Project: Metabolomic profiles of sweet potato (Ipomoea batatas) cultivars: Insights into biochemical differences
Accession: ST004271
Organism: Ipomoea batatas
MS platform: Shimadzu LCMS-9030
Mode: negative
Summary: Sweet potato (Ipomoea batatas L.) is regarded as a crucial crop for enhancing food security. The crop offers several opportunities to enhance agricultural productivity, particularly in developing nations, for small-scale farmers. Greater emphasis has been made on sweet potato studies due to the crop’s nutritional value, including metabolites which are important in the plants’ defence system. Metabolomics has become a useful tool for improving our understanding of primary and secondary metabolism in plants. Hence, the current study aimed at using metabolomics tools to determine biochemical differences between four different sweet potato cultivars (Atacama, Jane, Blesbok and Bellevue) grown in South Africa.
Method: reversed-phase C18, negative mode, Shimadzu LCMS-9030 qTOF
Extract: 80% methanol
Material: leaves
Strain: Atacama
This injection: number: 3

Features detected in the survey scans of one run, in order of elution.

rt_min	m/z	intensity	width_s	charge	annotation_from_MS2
6.46	577.8656	9.0e3	13	-
6.46	579.1593	6.9e3	12	-
6.46	578.1652	1.1e4	14	-
6.46	578.0272	7.1e3	12	2
6.46	579.0910	5.4e3	15	-
6.47	577.1475	8.0e4	5	-
6.47	645.2574	3.0e4	18	1
6.47	578.3373	7.6e3	11	-
6.47	578.7885	5.3e3	14	-
6.47	578.1082	1.0e4	14	-
6.48	578.0798	8.6e3	13	-
6.50	647.2595	4.5e3	16	-
6.50	559.3546	1.8e4	4	-
6.50	503.2427	1.8e4	8	1	LPG 18:4, C24H41O9P [M-H]-
6.50	577.7165	5.2e3	5	-
6.50	559.3812	1.0e4	4	1
6.50	559.4114	9.6e3	3	-
6.51	406.2607	5.7e3	5	1
6.54	474.2636	1.0e5	9	1	LPE 18:3, C23H42NO7P [M-H]-
6.55	505.2583	7.2e4	8	1	LPG 18:3, C24H43O9P [M-H]-
6.56	527.2874	1.1e4	7	1	C27H43O10-
6.56	577.1537	3.7e4	2	-
6.57	519.2626	6.7e3	12	1
6.57	661.2622	8.1e3	9	1
6.60	444.2248	6.7e3	11	-
6.61	553.2740	1.8e4	16	1	C25H45O11S-
6.61	499.2690	1.1e4	7	-
6.61	559.8114	5.1e3	5	-
6.62	443.2212	2.8e4	11	-
6.62	559.3139	6.7e5	15	1
6.62	513.3082	3.3e4	7	1
6.62	277.2175	1.5e4	7	1
6.62	612.2886	5.7e3	8	-
6.63	549.2848	2.9e5	7	1
6.63	609.3057	1.9e4	7	1
6.63	577.1614	7.0e3	3	-
6.63	559.8994	4.5e3	2	-
6.63	576.3038	9.2e3	8	-
6.63	559.8430	6.3e3	5	1
6.64	611.2848	1.9e4	7	-
6.64	613.2331	1.3e4	7	1
6.64	419.2209	5.2e3	9	-
6.64	502.2949	3.9e4	6	1	C25H45NO7P-
6.66	431.2212	1.4e5	11	1
6.66	825.4852	4.8e3	5	1
6.66	945.5372	1.1e4	5	1
6.66	499.2088	9.4e3	6	1
6.67	715.3526	8.2e3	5	-
6.68	713.3522	1.8e4	12	-
6.68	677.3767	8.6e3	6	1
6.68	723.3824	6.8e4	6	1
6.69	433.2280	6.7e3	11	-
6.69	714.3567	6.6e3	5	-
6.69	630.3037	5.0e3	6	1
6.69	948.5402	6.0e3	6	1
6.70	562.3166	8.2e4	8	1	LPC 18:3, C26H48NO7P [M+HCOO]-
6.71	520.2693	6.6e4	7	1	C24H43NO9P-
6.71	529.3029	2.6e4	5	1	C27H45O10-
6.73	659.2617	4.4e3	34	-
6.74	579.1607	9.5e3	6	-
6.75	582.2893	6.8e3	10	-
6.75	311.1689	1.8e4	12	-	C17H27O3S-
6.76	597.2961	4.8e4	10	-
6.76	579.1340	5.1e3	2	-
6.77	595.2903	5.5e5	11	1	LPI 18:2, C27H49O12P [M-H]-
6.77	598.2987	9.0e3	10	-
6.80	695.2153	5.9e3	10	-
6.80	663.2777	1.9e4	9	-
6.82	664.2808	5.9e3	8	-
6.82	561.3289	7.0e4	5	-
6.82	553.2968	9.5e3	4	-
6.84	579.2857	2.3e5	10	1
6.84	504.3106	2.3e4	5	1	C25H47NO7P-
6.84	647.2732	6.7e3	9	-
6.85	576.3314	5.0e3	6	-
6.86	699.3828	1.4e4	4	1
6.86	595.1721	1.1e4	6	-
6.86	544.2665	7.8e3	3	1
6.87	476.2793	2.4e5	6	1
6.88	576.2045	1.7e4	6	1
6.88	579.1894	5.6e3	10	-
6.88	507.2739	6.9e4	9	1
6.88	995.6137	4.8e3	5	1
6.89	922.5241	8.1e3	5	1
6.91	913.4673	5.2e3	11	-
6.92	891.4820	2.3e4	11	-	C44H77O14P2-
6.92	964.5702	1.7e4	6	1
6.93	958.5453	1.4e4	6	1
6.93	445.7096	4.6e3	10	-
6.94	481.3487	1.6e4	5	-
6.94	481.3739	6.7e3	6	-
6.94	481.7706	5.7e3	5	-
6.94	481.4009	5.3e3	5	2
6.95	892.4854	1.3e4	11	1
6.95	445.7283	4.9e3	10	-
6.96	445.2373	6.3e5	16	1	C22H38O7P-
6.97	949.4854	9.0e3	14	-
6.97	277.2175	8.9e3	11	1
6.97	277.1533	1.7e4	7	-
6.98	555.2857	1.4e5	10	1	C25H47O11S-
6.98	564.1365	5.1e3	13	-
6.99	546.1649	1.9e4	14	-
6.99	448.2458	5.8e3	13	-
6.99	571.2903	1.8e4	7	1	LPI 16:0, C25H49O12P [M-H]-
7.00	879.4820	2.2e4	6	1
7.01	433.2370	2.0e5	11	1
7.01	533.1626	5.4e3	11	1
7.01	867.4824	5.2e3	5	1	C42H77O14P2-
7.02	513.2245	1.0e4	14	1
7.02	547.1656	6.6e3	14	1
7.02	481.1830	4.8e3	2	-
7.03	545.1625	5.1e4	15	-
7.04	325.1847	2.2e4	12	1
7.04	952.5709	6.0e3	10	-
7.04	950.4887	4.6e3	14	-
7.05	927.5031	1.3e4	15	1
7.05	915.5031	2.4e4	12	1
7.06	481.1687	9.6e3	2	-
7.07	566.3380	4.5e3	10	1
7.08	481.8281	5.6e3	8	-
7.08	482.0753	5.0e3	8	-
7.09	963.5244	8.7e4	7	1	C44H85O18P2-
7.09	481.7721	6.8e3	8	-
7.09	481.2585	6.9e5	21	1
7.09	564.3319	6.8e4	9	1	LPC 18:2, C26H50NO7P [M+HCOO]-
7.09	549.2457	1.6e4	20	1
7.09	481.7488	7.0e3	8	-
7.09	481.5417	5.8e3	7	3
7.09	481.8494	5.5e3	6	-
7.10	482.0480	4.7e3	6	-
7.10	581.1838	8.2e4	10	1
7.10	985.5068	1.5e4	8	1
7.10	459.2526	1.3e4	10	1
7.11	452.2792	6.0e3	9	-
7.11	482.2314	4.4e3	5	-
7.12	481.1810	8.6e3	4	-
7.12	481.1479	5.7e3	2	-
7.12	482.7231	4.9e3	7	-
7.14	407.2212	1.5e4	15	-
7.15	965.5388	5.8e4	5	1
7.15	584.2009	1.5e4	6	-
7.15	987.5208	1.1e4	7	1
7.15	989.5371	5.8e3	13	-
7.15	917.5159	8.5e3	7	1
7.16	483.2735	4.9e5	11	1
7.16	583.1977	4.3e4	6	-
7.16	481.1748	5.8e3	1	-
7.16	968.5569	7.4e3	6	-
7.17	255.1709	5.6e3	2	-
7.17	585.2018	5.1e3	8	1
7.19	255.1753	4.6e3	4	-
7.19	581.3015	1.9e5	8	1
7.20	597.3059	4.3e4	7	-	LPI 18:1, C27H51O12P [M-H]-
7.20	481.1847	6.2e3	2	-
7.21	598.3092	1.3e4	7	-
7.22	584.3047	5.4e3	8	-
7.22	551.2610	1.1e4	8	-
7.22	661.2773	8.3e3	26	-
7.23	409.2366	1.0e4	6	-
7.24	547.3054	6.4e4	8	1
7.27	951.5008	4.9e3	4	1
7.27	953.5157	9.2e3	9	-
7.27	966.5865	5.4e3	5	-
7.27	931.5341	7.6e3	8	1
7.28	545.1830	8.4e3	13	-
7.29	954.5204	4.5e3	9	-
7.29	515.2402	2.7e4	21	1
7.29	280.1747	8.7e3	4	-
7.29	448.0140	7.5e3	13	1
7.29	448.6658	5.6e3	12	-
7.30	896.5167	4.5e4	11	1
7.30	478.2948	1.6e4	10	1	LPE 18:1, C23H46NO7P [M-H]-
7.30	447.8496	1.1e4	11	1
7.30	545.2298	1.0e4	19	-
7.30	447.8946	9.6e3	7	2
7.30	447.5935	9.2e3	10	-
7.30	447.8710	8.4e3	12	-
7.30	447.6978	1.2e4	5	-
7.30	447.7764	1.0e4	12	3
7.30	530.1753	1.0e4	10	-
7.30	448.0403	8.5e3	13	2
7.30	588.1803	6.4e3	14	-
7.30	448.6445	4.6e3	13	-
7.31	447.2531	8.0e5	20	-
7.31	448.2561	4.8e5	14	1
7.31	377.1433	1.6e4	6	-
7.31	447.9411	8.8e3	5	1
7.31	895.5132	9.3e4	11	-
7.31	447.6714	1.0e4	8	-
7.31	280.1711	9.9e3	6	-
7.31	447.5249	9.8e3	13	-
7.31	447.8228	9.7e3	12	-
7.31	447.9191	7.0e3	12	-
7.32	529.2346	4.6e3	7	1
7.32	447.9899	6.4e3	6	-
7.32	448.7411	6.2e3	11	-
7.32	448.7930	5.4e3	13	-
7.32	447.9664	8.0e3	12	2
7.33	279.1691	4.3e4	13	-
7.33	279.2332	2.4e4	11	1
